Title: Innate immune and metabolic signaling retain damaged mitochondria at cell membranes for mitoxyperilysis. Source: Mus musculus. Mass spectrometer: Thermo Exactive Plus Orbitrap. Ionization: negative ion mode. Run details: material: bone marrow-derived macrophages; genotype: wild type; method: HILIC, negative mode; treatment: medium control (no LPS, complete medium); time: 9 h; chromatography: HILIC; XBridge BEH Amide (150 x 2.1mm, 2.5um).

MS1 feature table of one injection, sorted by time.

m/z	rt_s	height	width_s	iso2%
669.1600	1136	2.0e5	9	-
562.9963	1136	1.1e5	7	-
141.0524	1136	1.0e5	28	-
210.0286	1136	9.1e4	21	-
140.0090	1136	8.3e4	23	-
115.0765	1139	1.5e5	14	-
739.0019	1139	1.4e5	35	-
140.9842	1139	8.8e4	38	-
266.9629	1139	5.1e4	12	-
364.0608	1139	4.6e4	24	-
157.0870	1141	1.1e5	31	-
156.0279	1141	9.1e4	14	-
141.0459	1141	7.0e4	35	-
310.9918	1143	1.1e6	9	-
402.9949	1143	1.0e6	9	-
230.5297	1143	7.7e5	12	-
644.9744	1143	4.7e5	9	-
321.1303	1143	3.5e5	21	-
622.9927	1143	3.1e5	9	-
113.0245	1143	2.9e5	12	-
300.5024	1143	2.9e5	9	-
175.0249	1143	2.1e5	12	-
726.9782	1143	2.0e5	9	-
236.0776	1143	2.0e5	14	-
484.0484	1143	1.9e5	17	-
366.1287	1143	1.8e5	21	-
318.0808	1143	1.2e5	12	-
703.0136	1143	1.1e5	24	-
483.0087	1143	1.0e5	38	-
865.0332	1143	1.0e5	12	-
471.1207	1146	3.4e5	14	-
553.1233	1146	3.3e5	14	-
328.9424	1146	2.8e5	43	-
329.0966	1146	2.1e5	12	-
357.1415	1146	1.9e5	12	-
410.9455	1146	1.5e5	41	-
492.9481	1146	1.3e5	24	-
390.0007	1146	8.9e4	14	-
141.0641	1146	8.4e4	24	-
131.0464	1146	4.2e4	24	-
681.9974	1148	5.6e5	9	-
341.1090	1148	3.3e5	9	-
330.0046	1148	2.9e5	9	-
284.1251	1148	2.8e5	42	-
82.0031	1148	2.6e5	12	-
635.1285	1148	2.0e5	14	-
403.1331	1148	1.8e5	17	-
427.0192	1148	1.7e5	33	-
717.1319	1148	1.7e5	9	-
144.0246	1148	1.4e5	43	-
179.0561	1148	1.4e5	19	-
492.9905	1148	1.3e5	12	-
215.0099	1148	1.1e5	36	-
660.0139	1148	1.0e5	14	-
411.0997	1148	1.0e5	9	-
391.0713	1148	7.3e4	31	-
78.9588	1151	1.2e6	14	-
200.9725	1151	7.7e5	10	-
448.0041	1151	2.1e5	55	-
154.9283	1151	1.7e5	17	-
370.5042	1151	1.4e5	9	-
202.9496	1151	1.1e5	38	-
141.0507	1151	9.9e4	38	-
633.9938	1151	7.7e4	12	-
564.0282	1151	7.2e4	14	-
574.9526	1151	6.2e4	31	-
773.0009	1153	9.8e5	10	-
610.9896	1153	7.2e5	10	-
340.0156	1153	1.9e5	33	-
206.9677	1153	1.1e5	55	-
377.0080	1153	9.2e4	21	-
170.0435	1153	8.8e4	26	-
560.9883	1153	8.7e4	19	-
140.9887	1153	8.2e4	33	-
506.9016	1153	6.6e4	36	-
211.0614	1153	4.3e4	9	-
225.0992	1155	8.7e5	12	-
764.0538	1155	5.3e5	10	-
741.0743	1155	3.8e5	12	-
154.0276	1155	3.7e5	45	-
307.1024	1155	2.5e5	7	-
140.9736	1155	2.1e5	17	-
91.6329	1155	1.9e5	14	-
309.5062	1155	1.6e5	7	-
485.9806	1155	1.5e5	22	-
306.9602	1155	1.4e5	31	-
509.0212	1155	1.2e5	24	-
422.0186	1155	1.2e5	29	-
140.9833	1155	9.9e4	9	-
422.0529	1155	7.8e4	38	-
504.0214	1155	7.5e4	19	-
443.1405	1158	1.2e6	17	-
604.2095	1158	8.8e5	19	-
544.1874	1158	6.5e5	17	-
442.0171	1158	4.1e5	41	-
686.2155	1158	3.8e5	17	-
525.1430	1158	3.4e5	12	-
383.1197	1158	3.4e5	17	-
547.1248	1158	3.0e5	10	-
463.9988	1158	1.6e5	29	-
